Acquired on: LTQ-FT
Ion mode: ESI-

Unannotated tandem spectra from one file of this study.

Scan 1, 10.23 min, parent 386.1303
340.171 [100]

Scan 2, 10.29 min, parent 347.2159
131.060 [8] 173.017 [100]

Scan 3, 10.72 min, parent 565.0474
211.056 [3] 323.115 [100] 385.132 [2] 403.113 [2]

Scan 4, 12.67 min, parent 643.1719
303.212 [12] 321.188 [8] 479.238 [21] 480.250 [2] 497.272 [12] 539.272 [30] 540.417 [4] 625.220 [100] 626.214 [12]

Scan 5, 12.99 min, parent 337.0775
277.140 [100] 293.126 [4]

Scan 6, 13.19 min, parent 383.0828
191.033 [100] 267.080 [3] 364.901 [15]

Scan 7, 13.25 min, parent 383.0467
191.010 [100] 267.204 [6] 347.003 [3] 364.947 [21]

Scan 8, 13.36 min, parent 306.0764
128.094 [9] 143.091 [9] 160.044 [10] 177.077 [8] 179.078 [11] 210.179 [5] 254.131 [93] 272.221 [100] 288.160 [66]

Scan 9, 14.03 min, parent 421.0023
191.004 [100] 317.072 [3] 403.104 [7]

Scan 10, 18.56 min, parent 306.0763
128.066 [9] 143.076 [9] 160.069 [10] 177.090 [9] 179.118 [9] 210.062 [6] 254.108 [98] 272.116 [100] 288.160 [71]

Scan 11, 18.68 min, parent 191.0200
110.944 [100] 128.994 [2] 172.993 [22]

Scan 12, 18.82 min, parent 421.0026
191.067 [100] 273.037 [3] 317.114 [7] 403.118 [17]
